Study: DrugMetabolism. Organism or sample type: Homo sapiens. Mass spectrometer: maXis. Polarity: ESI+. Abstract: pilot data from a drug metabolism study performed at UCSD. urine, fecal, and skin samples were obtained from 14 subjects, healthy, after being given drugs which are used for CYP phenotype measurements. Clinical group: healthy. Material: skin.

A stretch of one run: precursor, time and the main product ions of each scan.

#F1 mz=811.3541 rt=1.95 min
(811.3593, 999)  (764.7252, 88)  (736.5458, 82)  (717.9323, 91)  (691.0864, 77)  (667.2562, 85)  (647.5038, 77)  (597.3361, 85)  (581.3174, 91)  (564.5624, 88)  (503.5671, 96)  (451.5301, 228)  (413.1809, 88)  (211.1142, 91)

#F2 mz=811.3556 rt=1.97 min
(811.3586, 999)  (758.2256, 86)  (747.2426, 107)  (665.2984, 94)  (637.2959, 89)  (597.7704, 81)  (588.4062, 84)  (565.5120, 86)  (512.2114, 74)  (463.5105, 114)  (413.1880, 81)  (359.6789, 71)  (239.1121, 107)  (183.1013, 68)

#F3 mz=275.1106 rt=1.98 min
(275.1117, 999)  (271.1584, 40)  (259.1046, 47)  (259.0227, 47)  (244.0508, 47)  (217.0991, 65)  (211.9307, 54)  (205.0462, 74)  (203.0868, 72)  (165.0955, 47)  (160.9532, 45)  (154.9178, 74)  (118.0447, 63)  (107.0662, 58)

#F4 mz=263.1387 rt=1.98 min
(261.1328, 999)  (240.9120, 106)  (235.0031, 94)  (218.0774, 69)  (205.0851, 73)  (205.0616, 114)  (170.0987, 69)  (146.0576, 90)  (139.1027, 98)  (134.0430, 82)  (86.0928, 82)

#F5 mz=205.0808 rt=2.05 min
(205.0830, 999)  (188.0674, 165)  (159.0720, 57)  (153.0043, 60)  (149.0097, 53)  (147.0396, 235)  (105.0282, 41)

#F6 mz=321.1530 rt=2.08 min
(321.1514, 999)  (319.1915, 46)  (304.1406, 115)  (303.1392, 557)  (286.1096, 42)  (253.0711, 47)  (247.0284, 69)  (233.0737, 75)  (231.0240, 51)  (201.1489, 49)  (198.9303, 69)  (189.0756, 75)  (131.0031, 40)  (121.0484, 40)

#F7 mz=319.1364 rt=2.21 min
(319.1375, 999)  (303.1483, 97)  (303.1184, 43)  (302.1692, 54)  (263.1088, 45)  (261.1327, 114)  (243.1081, 47)  (237.0335, 45)  (201.1080, 45)  (188.0712, 78)  (171.1008, 80)  (137.0722, 60)  (136.0739, 41)  (132.1002, 48)

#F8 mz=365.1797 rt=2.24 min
(365.1770, 999)  (363.1662, 82)  (348.1768, 46)  (347.1671, 180)  (308.0671, 46)  (292.0968, 38)  (259.1171, 35)  (259.0613, 35)  (234.0716, 44)  (187.0914, 52)  (185.0867, 73)  (183.0598, 49)  (147.0521, 44)  (87.0951, 35)

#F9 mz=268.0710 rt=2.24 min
(268.0718, 825)  (258.0903, 320)  (250.1107, 320)  (249.1290, 999)  (224.0493, 330)  (222.1577, 281)  (210.0372, 272)  (206.0299, 281)  (203.0734, 281)  (193.0433, 291)  (189.0521, 340)  (154.0598, 281)  (121.0355, 233)  (81.0558, 233)

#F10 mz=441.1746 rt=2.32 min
(441.1720, 999)  (439.2067, 58)  (393.1258, 54)  (381.1442, 79)  (375.1422, 52)  (372.7724, 64)  (255.1226, 123)  (252.0842, 54)  (247.0955, 52)  (241.1060, 73)  (234.0797, 56)  (233.0734, 93)  (209.0780, 83)  (179.0414, 62)

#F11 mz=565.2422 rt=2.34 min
(563.1619, 78)  (507.9217, 57)  (443.1626, 71)  (383.1451, 68)  (337.1545, 57)  (337.1017, 170)  (335.0630, 59)  (333.1459, 57)  (303.0987, 114)  (283.1185, 71)  (252.1279, 216)  (251.1261, 999)  (198.0714, 57)  (120.0780, 59)

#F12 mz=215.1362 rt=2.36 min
(215.1370, 999)  (205.0742, 48)  (198.1466, 65)  (190.9258, 51)  (181.0815, 32)  (164.0446, 60)  (156.0926, 37)  (155.1064, 160)  (154.1181, 70)  (150.9649, 27)  (139.1018, 37)  (85.0329, 49)

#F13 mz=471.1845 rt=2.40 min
(471.1826, 999)  (468.2516, 102)  (440.1789, 38)  (329.2017, 40)  (283.1446, 44)  (261.1044, 43)  (251.1295, 81)  (243.0853, 110)  (241.1368, 36)  (234.0829, 86)  (229.0107, 38)  (209.0833, 36)  (181.0490, 45)  (155.0667, 82)

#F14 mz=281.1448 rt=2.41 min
(267.0680, 272)  (264.1482, 404)  (259.0644, 272)  (259.0244, 585)  (253.1478, 323)  (251.0837, 575)  (223.0043, 343)  (221.0715, 353)  (202.0712, 262)  (188.9987, 313)  (181.0894, 444)  (167.0675, 252)  (139.0480, 999)  (123.0335, 293)

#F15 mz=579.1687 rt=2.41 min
(579.1671, 999)  (552.9160, 95)  (406.1501, 91)  (405.6891, 95)  (366.1463, 111)  (365.1291, 270)  (337.1040, 338)  (323.1472, 270)  (311.0547, 105)  (301.0722, 149)  (267.1547, 115)  (265.1505, 101)  (237.0635, 95)  (181.0540, 95)

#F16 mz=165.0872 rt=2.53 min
(165.0874, 999)  (150.5581, 52)  (144.0215, 65)  (141.5529, 71)  (106.0333, 90)

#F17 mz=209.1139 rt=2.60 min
(209.1143, 999)  (207.1027, 63)  (193.0827, 52)  (188.0692, 60)  (181.0852, 63)  (178.0542, 65)  (149.0561, 296)  (139.1112, 73)  (137.0569, 50)  (133.1021, 71)  (129.0700, 55)  (123.0773, 76)  (119.0822, 58)  (109.0626, 52)

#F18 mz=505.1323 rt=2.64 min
(505.1315, 999)  (503.1539, 48)  (295.1597, 47)  (291.1221, 67)  (283.1586, 34)  (279.0842, 37)  (267.1589, 103)  (265.1413, 50)  (265.1071, 44)  (245.1102, 52)  (233.0647, 43)  (184.0949, 34)  (181.0492, 109)  (151.0377, 45)

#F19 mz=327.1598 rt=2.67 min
(327.1632, 519)  (325.1983, 321)  (325.1647, 154)  (296.1287, 83)  (295.1304, 344)  (291.1031, 78)  (199.0534, 79)  (181.0513, 90)  (163.0727, 703)  (138.0605, 110)  (137.0558, 999)  (133.0625, 241)  (131.0455, 121)  (121.0626, 90)

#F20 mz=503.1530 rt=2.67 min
(503.1526, 999)  (352.1685, 56)  (343.1146, 80)  (292.1065, 58)  (282.0912, 66)  (277.1061, 61)  (265.1389, 147)  (252.0285, 54)  (239.1302, 65)  (219.1102, 75)  (211.1670, 87)  (203.0697, 100)  (202.0639, 56)  (189.0857, 58)

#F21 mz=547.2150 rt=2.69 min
(547.2180, 999)  (545.1982, 191)  (532.2269, 153)  (479.1655, 194)  (432.1121, 130)  (401.1675, 160)  (353.1318, 150)  (338.1035, 239)  (337.1005, 450)  (309.0997, 153)  (307.1514, 286)  (267.1597, 123)  (233.1147, 133)  (181.0493, 232)

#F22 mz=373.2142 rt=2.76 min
(356.1086, 135)  (274.1000, 144)  (242.0659, 114)  (241.0739, 102)  (232.1248, 144)  (188.1006, 186)  (177.0903, 126)  (166.0858, 237)  (149.0614, 216)  (144.0764, 999)  (137.0944, 99)  (133.1101, 132)  (133.0843, 201)  (89.0572, 237)

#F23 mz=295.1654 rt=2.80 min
(295.1657, 999)  (293.1396, 7)  (279.1459, 7)  (277.1555, 45)  (277.1112, 14)  (275.1351, 6)  (263.0852, 12)  (249.1509, 7)  (211.0886, 8)  (177.0639, 39)  (157.1219, 6)  (140.0510, 12)  (139.0477, 135)  (121.0379, 15)

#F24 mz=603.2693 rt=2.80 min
(433.1730, 22)  (417.1648, 33)  (416.1682, 200)  (415.1654, 999)  (263.0805, 95)  (245.0688, 139)  (227.0587, 51)

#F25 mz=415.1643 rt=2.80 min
(415.1665, 999)  (413.2112, 122)  (324.0999, 51)  (263.0795, 614)  (245.0709, 386)  (243.1595, 43)  (228.0587, 68)  (227.0625, 280)  (209.0485, 45)  (188.1014, 115)  (166.0892, 65)  (144.0737, 79)  (133.0829, 150)  (89.0536, 111)

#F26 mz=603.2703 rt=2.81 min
(433.1724, 39)  (419.1591, 26)  (417.1675, 49)  (416.1662, 155)  (415.1639, 999)  (373.0757, 23)  (365.1316, 20)  (291.1237, 27)  (263.0780, 60)  (245.0704, 104)  (227.0573, 83)  (181.0481, 39)  (133.0798, 21)

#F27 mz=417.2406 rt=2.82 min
(415.1650, 999)  (415.1026, 399)  (401.1549, 330)  (263.0809, 471)  (245.0694, 621)  (233.0781, 241)  (227.0568, 346)  (188.1067, 217)  (177.1106, 509)  (167.0686, 225)  (166.0867, 295)  (144.0766, 273)  (133.0825, 426)  (89.0548, 648)

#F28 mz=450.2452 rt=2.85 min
(450.2434, 999)  (448.2414, 38)  (448.1971, 25)  (447.7404, 58)  (447.2379, 31)  (406.2863, 24)  (299.0631, 20)  (223.0624, 21)  (210.1129, 39)  (188.1031, 44)  (166.0904, 45)  (144.0778, 21)  (134.0865, 29)  (89.0563, 65)

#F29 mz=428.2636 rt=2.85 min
(426.1888, 783)  (425.1907, 254)  (221.1390, 387)  (199.1190, 284)  (177.1147, 414)  (168.1064, 233)  (155.0986, 420)  (133.0833, 963)  (127.1282, 222)  (126.1252, 999)  (124.0774, 204)  (102.0636, 171)  (89.0564, 434)  (80.0476, 183)

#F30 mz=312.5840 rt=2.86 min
(310.1400, 144)  (295.1872, 135)  (293.1410, 337)  (279.1335, 132)  (277.2166, 165)  (237.0900, 208)  (225.0913, 138)  (209.1228, 153)  (183.1482, 129)  (182.0525, 162)  (181.0498, 999)  (151.0371, 199)  (149.0566, 831)  (127.0709, 138)

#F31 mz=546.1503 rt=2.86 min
(546.1508, 330)  (526.3135, 51)  (344.1078, 43)  (343.1054, 221)  (337.1039, 152)  (325.0908, 98)  (305.1385, 53)  (220.0327, 55)  (199.0587, 212)  (186.0838, 74)  (185.0797, 294)  (182.0510, 86)  (181.0476, 999)  (151.0380, 35)

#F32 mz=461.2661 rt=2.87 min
(461.2634, 260)  (299.0452, 172)  (276.1649, 172)  (232.1304, 297)  (221.1379, 257)  (210.1166, 216)  (188.1017, 604)  (177.1120, 267)  (166.0878, 570)  (144.0738, 915)  (134.0842, 283)  (133.0824, 999)  (117.0863, 189)  (89.0557, 867)

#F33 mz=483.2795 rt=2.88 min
(481.2425, 141)  (305.1567, 106)  (232.1280, 287)  (221.1386, 164)  (210.1152, 242)  (188.1039, 393)  (177.1103, 282)  (175.0981, 129)  (166.0892, 933)  (144.0727, 812)  (133.0837, 999)  (117.0904, 121)  (89.0555, 823)  (87.0402, 154)

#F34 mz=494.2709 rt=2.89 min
(494.2704, 999)  (492.7705, 24)  (492.2658, 40)  (491.7679, 37)  (491.2656, 53)  (483.2779, 26)  (313.0941, 24)  (254.1437, 23)  (188.0984, 19)  (185.0803, 45)  (177.1080, 24)  (166.0869, 21)  (151.0375, 129)  (89.0549, 44)

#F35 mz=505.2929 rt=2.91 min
(298.1688, 146)  (254.1446, 173)  (232.1311, 256)  (221.1342, 218)  (210.1168, 503)  (188.1034, 423)  (177.1112, 485)  (166.0882, 627)  (144.0751, 466)  (133.0825, 999)  (127.1273, 108)  (126.1254, 389)  (90.0624, 122)  (89.0559, 754)

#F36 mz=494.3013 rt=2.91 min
(491.2613, 149)  (283.1466, 134)  (233.0780, 159)  (221.1371, 273)  (199.1260, 409)  (177.1105, 582)  (164.1006, 169)  (155.0984, 238)  (151.0361, 136)  (146.0911, 159)  (133.0844, 999)  (124.0786, 515)  (111.0685, 120)  (89.0550, 849)

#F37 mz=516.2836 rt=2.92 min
(516.2833, 999)  (514.2692, 17)  (513.7841, 37)  (513.2822, 24)  (505.7922, 27)  (505.2895, 16)  (490.2357, 17)  (307.1527, 35)  (210.1201, 16)  (177.1091, 33)  (166.0895, 35)  (133.0839, 36)  (102.0643, 30)  (89.0537, 25)

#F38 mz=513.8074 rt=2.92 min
(513.8044, 927)  (511.2903, 336)  (505.2915, 703)  (499.2499, 280)  (307.1573, 496)  (258.0595, 456)  (232.1361, 352)  (219.1032, 448)  (177.1145, 440)  (166.0894, 799)  (161.0646, 264)  (144.0740, 400)  (133.0812, 584)  (89.0553, 999)

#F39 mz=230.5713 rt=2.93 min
(225.0625, 67)  (215.0222, 295)  (208.0574, 41)  (207.0540, 179)  (197.0106, 363)  (181.0359, 77)  (179.0007, 213)  (163.0249, 108)  (160.9900, 154)  (150.0619, 112)  (149.0570, 246)  (145.0147, 92)  (106.0331, 97)  (105.0296, 999)

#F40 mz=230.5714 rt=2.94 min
(225.0621, 101)  (215.0229, 266)  (212.1017, 30)  (207.0512, 185)  (197.0116, 377)  (181.0378, 57)  (179.0001, 299)  (163.0270, 149)  (160.9888, 134)  (150.0618, 97)  (149.0574, 187)  (145.0155, 50)  (106.0330, 76)  (105.0295, 999)

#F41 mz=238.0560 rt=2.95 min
(229.1091, 76)  (221.9888, 58)  (212.9860, 104)  (200.9848, 122)  (196.9510, 59)  (182.9739, 138)  (163.0742, 117)  (150.0602, 52)  (149.0577, 932)  (133.1015, 48)  (127.1098, 40)  (106.0325, 123)  (105.0293, 999)  (81.0260, 56)

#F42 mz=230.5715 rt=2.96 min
(225.0631, 170)  (215.0226, 433)  (207.0544, 212)  (197.0112, 434)  (181.0334, 129)  (178.9999, 293)  (163.0245, 150)  (161.9946, 54)  (160.9908, 126)  (150.0628, 105)  (149.0583, 238)  (145.0186, 61)  (106.0337, 124)  (105.0300, 999)

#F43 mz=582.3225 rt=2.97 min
(582.3221, 999)  (580.3390, 35)  (579.8204, 68)  (579.3043, 57)  (571.8336, 27)  (571.3399, 30)  (353.2081, 20)  (351.2154, 17)  (254.1547, 25)  (232.1293, 32)  (210.1191, 19)  (188.1026, 24)  (166.0848, 20)  (133.0843, 27)

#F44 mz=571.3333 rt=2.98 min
(568.3012, 344)  (365.1389, 558)  (363.2014, 214)  (285.0721, 354)  (276.1623, 247)  (254.1495, 264)  (210.1139, 404)  (188.1015, 368)  (177.1122, 504)  (166.0890, 474)  (144.0738, 418)  (134.0862, 227)  (133.0845, 999)  (89.0554, 715)

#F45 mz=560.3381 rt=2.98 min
(351.2193, 194)  (351.1780, 403)  (349.1983, 272)  (337.1019, 381)  (243.1495, 234)  (221.1383, 484)  (199.1229, 387)  (177.1118, 403)  (164.1038, 203)  (155.0970, 362)  (146.0887, 234)  (133.0826, 999)  (124.0778, 593)  (89.0557, 490)

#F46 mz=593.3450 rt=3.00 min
(593.3364, 291)  (589.8176, 209)  (337.1100, 311)  (298.1744, 250)  (254.1400, 849)  (232.1286, 432)  (221.1365, 382)  (210.1158, 247)  (188.1010, 373)  (177.1078, 626)  (166.0890, 999)  (144.0724, 347)  (133.0817, 705)  (89.0557, 805)

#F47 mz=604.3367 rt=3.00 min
(604.3369, 999)  (602.3245, 31)  (601.8318, 31)  (601.3289, 59)  (593.3418, 23)  (333.1609, 21)  (221.1362, 47)  (193.1183, 21)  (188.1027, 34)  (178.1217, 23)  (177.1161, 85)  (133.0831, 96)  (117.0883, 35)  (89.0553, 88)

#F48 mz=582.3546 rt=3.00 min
(580.3547, 280)  (580.3113, 168)  (579.3044, 373)  (387.1386, 158)  (337.1027, 399)  (268.0796, 191)  (265.1642, 277)  (241.1398, 162)  (199.1253, 524)  (179.0738, 152)  (177.1094, 478)  (133.0831, 999)  (89.0555, 224)  (87.0393, 165)

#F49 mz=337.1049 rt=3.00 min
(337.1042, 999)  (335.1814, 291)  (335.1415, 29)  (319.1711, 17)  (310.0974, 17)  (242.1191, 17)  (238.1555, 16)  (230.0653, 16)  (209.1176, 20)  (179.0114, 16)  (171.0654, 18)  (169.0556, 22)  (137.0589, 36)  (96.0708, 17)

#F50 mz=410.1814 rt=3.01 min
(410.1819, 999)  (408.2446, 92)  (408.2068, 132)  (317.2161, 63)  (267.0559, 84)  (251.0974, 74)  (233.0913, 58)  (226.0842, 65)  (188.1033, 95)  (179.0689, 55)  (177.1139, 70)  (149.0569, 58)  (133.0844, 84)  (89.0554, 89)

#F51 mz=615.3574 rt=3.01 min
(612.3209, 278)  (611.8210, 327)  (317.1126, 278)  (283.1673, 414)  (277.1029, 302)  (233.0800, 346)  (232.1302, 434)  (210.1101, 351)  (188.0984, 717)  (177.1100, 443)  (166.0887, 395)  (144.0759, 273)  (133.0841, 999)  (89.0566, 414)

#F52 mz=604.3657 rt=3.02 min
(480.9615, 162)  (365.1372, 362)  (351.2166, 333)  (351.1986, 333)  (337.1951, 204)  (277.1745, 166)  (277.1081, 287)  (265.1631, 295)  (177.1110, 928)  (176.0503, 158)  (155.0938, 225)  (133.0818, 999)  (89.0558, 629)  (87.0361, 158)

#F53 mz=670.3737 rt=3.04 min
(670.3759, 999)  (668.4017, 95)  (667.8832, 68)  (667.3663, 95)  (660.4004, 42)  (633.2247, 43)  (547.2247, 41)  (453.0122, 41)  (221.1151, 90)  (210.1139, 47)  (177.1079, 79)  (177.0890, 47)  (163.0781, 58)  (144.0724, 66)

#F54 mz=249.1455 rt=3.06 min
(249.1457, 999)  (241.0471, 15)  (221.0524, 16)  (213.1333, 14)  (208.1417, 20)  (190.0782, 24)  (155.0429, 14)  (149.0744, 23)  (129.0493, 140)  (127.0780, 15)  (115.9159, 14)  (106.0243, 20)  (81.0602, 17)  (79.0522, 21)

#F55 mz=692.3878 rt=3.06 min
(692.3889, 999)  (690.3812, 100)  (689.9086, 126)  (689.3461, 67)  (583.7802, 64)  (351.2220, 69)  (349.2071, 64)  (277.1693, 67)  (211.1290, 72)  (210.1188, 77)  (177.1106, 61)  (166.0958, 61)  (144.0760, 87)  (133.0836, 72)

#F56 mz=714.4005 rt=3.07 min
(714.3999, 999)  (712.4072, 144)  (711.9272, 207)  (711.3978, 148)  (640.1033, 53)  (371.1135, 61)  (367.1747, 68)  (313.0989, 59)  (308.1911, 64)  (185.1488, 61)  (166.0900, 105)  (133.0664, 55)  (89.0557, 103)  (83.0443, 56)

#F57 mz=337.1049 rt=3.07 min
(337.1045, 999)  (335.1859, 128)  (303.1560, 20)  (275.1989, 16)  (258.1061, 14)  (241.0645, 13)  (239.1202, 14)  (219.1785, 14)  (219.0771, 23)  (179.0389, 13)  (176.0446, 13)  (170.0541, 13)  (121.0642, 15)  (101.0560, 14)

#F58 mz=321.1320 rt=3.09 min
(321.1304, 999)  (319.1882, 68)  (319.1197, 107)  (305.2054, 22)  (298.0133, 22)  (287.1388, 18)  (275.1426, 18)  (275.0978, 20)  (259.1526, 19)  (234.1146, 24)  (195.0174, 28)  (190.9172, 22)  (122.0397, 17)  (121.0351, 20)

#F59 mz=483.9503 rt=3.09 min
(482.2760, 412)  (482.2289, 412)  (481.9287, 403)  (481.2762, 999)  (481.2548, 889)  (317.0796, 486)  (283.1425, 367)  (182.1317, 358)  (133.0811, 806)  (124.0779, 541)  (102.0639, 641)  (89.0562, 660)  (87.0412, 532)  (80.0477, 449)

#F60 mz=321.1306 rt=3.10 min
(321.1310, 999)  (319.1223, 102)  (287.1659, 37)  (277.1297, 38)  (247.0876, 35)  (231.1685, 35)  (207.9976, 38)  (171.0619, 35)  (165.0642, 44)  (142.0647, 45)  (133.0479, 44)  (131.0286, 35)  (105.0292, 36)  (97.0625, 36)

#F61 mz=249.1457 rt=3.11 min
(249.1462, 999)  (243.0952, 34)  (234.1860, 23)  (233.1515, 30)  (227.0924, 23)  (213.0537, 23)  (207.0968, 21)  (197.0132, 19)  (173.0788, 24)  (169.0795, 23)  (158.0603, 21)  (157.1013, 30)  (118.0741, 30)  (105.0289, 23)

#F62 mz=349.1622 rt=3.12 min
(349.1667, 999)  (347.1646, 114)  (319.1557, 59)  (290.9873, 55)  (261.1780, 50)  (247.0402, 48)  (198.0789, 48)  (192.0918, 57)  (190.0168, 50)  (171.1253, 59)  (125.0900, 64)  (123.0787, 57)  (113.0539, 59)  (83.0788, 51)

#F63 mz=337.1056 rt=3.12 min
(337.1048, 999)  (335.1823, 107)  (335.1430, 32)  (335.0986, 14)  (317.0846, 12)  (277.1592, 10)  (275.1612, 25)  (274.1133, 14)  (221.0947, 12)  (180.0538, 11)  (156.1101, 12)  (151.0678, 12)  (150.0305, 13)  (140.0678, 12)

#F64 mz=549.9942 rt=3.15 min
(547.2977, 108)  (339.1090, 79)  (338.1128, 207)  (337.1032, 999)  (265.1626, 79)  (265.1380, 106)  (263.1484, 85)  (233.7884, 77)  (233.0781, 183)  (177.1075, 79)  (166.0896, 137)  (146.0954, 87)  (133.0832, 405)  (89.0567, 155)

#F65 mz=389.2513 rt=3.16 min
(389.2520, 999)  (387.1826, 56)  (387.1397, 26)  (358.1740, 28)  (344.1479, 28)  (337.0958, 29)  (327.0947, 26)  (241.1803, 25)  (225.1425, 24)  (195.1193, 27)  (185.0411, 26)  (149.0836, 23)  (149.0218, 28)  (107.0800, 26)

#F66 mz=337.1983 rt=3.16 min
(337.1989, 999)  (335.2230, 40)  (335.1846, 133)  (335.1482, 40)  (326.6966, 22)  (319.1906, 34)  (317.1759, 30)  (233.0716, 22)  (231.0612, 23)  (207.0575, 24)  (193.0833, 22)  (191.1502, 23)  (191.1050, 29)  (141.1468, 24)

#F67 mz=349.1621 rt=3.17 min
(349.1612, 999)  (347.1841, 44)  (347.1419, 21)  (347.1108, 21)  (339.0136, 21)  (333.1992, 17)  (265.1006, 17)  (259.0859, 16)  (217.9556, 16)  (208.1123, 15)  (165.0883, 18)  (149.0593, 26)  (139.1078, 24)  (135.0760, 15)

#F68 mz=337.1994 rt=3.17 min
(337.1983, 999)  (335.2300, 54)  (335.1815, 190)  (335.1401, 58)  (300.1333, 40)  (265.1401, 38)  (255.1371, 36)  (245.1479, 25)  (222.9873, 25)  (221.9462, 24)  (207.1465, 28)  (168.1086, 30)  (135.0845, 24)  (107.0824, 28)

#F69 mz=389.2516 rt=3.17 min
(389.2526, 999)  (387.2378, 97)  (387.1780, 73)  (342.1451, 37)  (333.1680, 44)  (333.1216, 41)  (235.0733, 46)  (217.0406, 57)  (211.0862, 41)  (193.0882, 36)  (156.1355, 39)  (155.0658, 53)  (121.0961, 46)  (85.0248, 59)

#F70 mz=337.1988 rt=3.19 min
(337.1986, 999)  (335.1784, 127)  (328.7101, 25)  (313.1337, 23)  (283.0662, 24)  (263.1342, 29)  (247.0952, 30)  (215.9919, 24)  (195.0463, 26)  (192.1674, 26)  (163.0823, 28)  (151.0700, 28)  (149.0541, 42)  (132.0726, 23)

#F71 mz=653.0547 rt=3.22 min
(651.4238, 96)  (651.3655, 213)  (649.3472, 117)  (557.3268, 90)  (395.1164, 76)  (385.1890, 90)  (369.1960, 76)  (365.1563, 82)  (340.1241, 90)  (338.1077, 228)  (337.1025, 999)  (335.1797, 127)  (167.1063, 100)  (109.0615, 96)

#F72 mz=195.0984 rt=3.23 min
(195.0975, 999)  (190.9916, 69)  (185.1030, 77)  (177.1252, 93)  (177.0878, 64)  (174.0060, 69)  (173.0781, 83)  (160.9919, 77)  (152.0515, 83)  (149.0089, 72)  (137.0916, 67)  (102.0264, 91)  (83.0827, 88)  (81.0655, 72)

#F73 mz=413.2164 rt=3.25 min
(413.2184, 999)  (411.2052, 88)  (411.1686, 111)  (395.2153, 78)  (381.2281, 69)  (367.1764, 67)  (343.1853, 80)  (295.1127, 101)  (290.1699, 93)  (239.1311, 109)  (227.1125, 86)  (213.1114, 84)  (152.0609, 72)  (131.0836, 111)

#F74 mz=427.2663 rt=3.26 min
(427.2681, 999)  (425.2235, 177)  (365.0452, 70)  (351.2028, 77)  (296.1024, 59)  (285.0224, 76)  (254.1139, 85)  (223.1326, 70)  (209.1579, 54)  (195.1282, 54)  (155.9944, 54)  (153.0871, 55)  (141.0911, 62)  (123.0783, 100)

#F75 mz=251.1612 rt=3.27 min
(251.1621, 999)  (249.1439, 68)  (235.1684, 41)  (233.2028, 65)  (233.1513, 41)  (217.1571, 56)  (199.1061, 45)  (196.0935, 56)  (177.1107, 50)  (175.0910, 56)  (139.0762, 65)  (136.0827, 45)  (121.0959, 59)  (116.9694, 47)

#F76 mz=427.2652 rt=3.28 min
(427.2669, 999)  (425.2387, 230)  (425.1456, 70)  (351.2130, 87)  (350.2065, 70)  (233.1608, 68)  (215.1004, 66)  (209.0862, 66)  (208.1397, 66)  (204.0369, 72)  (197.0679, 101)  (158.0014, 74)  (143.1053, 103)  (81.0276, 83)

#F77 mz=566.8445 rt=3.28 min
(565.2927, 534)  (565.2581, 214)  (564.3535, 155)  (564.2935, 140)  (564.2565, 124)  (391.2314, 130)  (360.1444, 140)  (354.1881, 124)  (338.1216, 230)  (337.1051, 999)  (322.1968, 121)  (267.0474, 124)  (210.1495, 118)  (177.1110, 189)

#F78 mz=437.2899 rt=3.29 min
(437.2885, 999)  (435.2686, 212)  (435.2322, 445)  (417.2198, 57)  (382.2081, 39)  (379.2069, 62)  (355.2693, 41)  (354.1856, 43)  (342.6585, 41)  (337.1617, 58)  (253.0684, 42)  (194.1084, 41)  (166.0584, 46)  (150.0887, 59)

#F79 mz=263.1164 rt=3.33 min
(263.1178, 240)  (261.1104, 999)

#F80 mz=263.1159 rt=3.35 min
(261.1095, 999)  (245.2119, 44)  (236.0643, 46)  (219.1177, 49)  (218.1226, 51)  (206.1565, 62)  (182.0608, 113)  (175.0770, 46)  (151.1099, 54)  (147.1178, 87)  (125.0407, 41)  (111.0513, 72)

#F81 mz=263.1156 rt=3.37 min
(263.1151, 250)  (261.1097, 999)

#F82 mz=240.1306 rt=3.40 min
(164.0765, 100)  (163.0738, 999)  (105.0296, 274)

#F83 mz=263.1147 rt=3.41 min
(263.1149, 341)  (261.1088, 999)  (139.0710, 23)  (105.0316, 21)

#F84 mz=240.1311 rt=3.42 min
(164.0772, 106)  (163.0734, 999)  (123.0406, 23)  (117.0882, 86)  (105.0296, 245)

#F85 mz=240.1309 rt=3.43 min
(164.0773, 76)  (163.0735, 999)  (123.0413, 24)  (117.0880, 106)  (105.0296, 250)

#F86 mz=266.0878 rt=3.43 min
(254.0209, 164)  (253.0173, 953)  (251.0075, 156)  (249.1587, 96)  (235.0035, 115)  (230.9857, 109)  (212.9844, 117)  (209.0229, 205)  (207.0501, 115)  (205.0665, 126)  (196.9547, 235)  (189.0203, 131)  (163.0750, 590)  (105.0299, 999)

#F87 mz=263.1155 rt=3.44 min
(263.1164, 248)  (261.1097, 999)

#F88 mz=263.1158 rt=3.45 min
(263.1146, 262)  (261.1099, 999)

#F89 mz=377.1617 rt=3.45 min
(375.2154, 30)  (337.1044, 21)  (313.0878, 33)  (295.0829, 43)  (277.0755, 23)  (259.1058, 34)  (258.1008, 999)  (206.0865, 25)  (197.0826, 61)  (197.0146, 49)  (190.0616, 24)  (160.9841, 23)  (149.0584, 28)  (149.0235, 21)

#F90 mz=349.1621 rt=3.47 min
(349.1638, 999)  (347.1858, 218)  (347.1504, 280)  (330.1054, 72)  (320.1316, 77)  (266.1170, 82)  (257.0470, 79)  (193.0832, 121)  (191.1047, 94)  (177.0945, 74)  (175.1204, 84)  (164.0577, 69)  (157.0834, 69)  (153.0910, 74)

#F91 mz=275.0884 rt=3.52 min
(275.0886, 999)  (254.1183, 95)  (251.0941, 80)  (235.1354, 89)  (217.0600, 92)  (196.0840, 105)  (182.0889, 111)  (182.0351, 83)  (176.0811, 102)  (174.0554, 95)  (171.0397, 210)  (159.0723, 76)  (144.9606, 76)  (135.1058, 83)
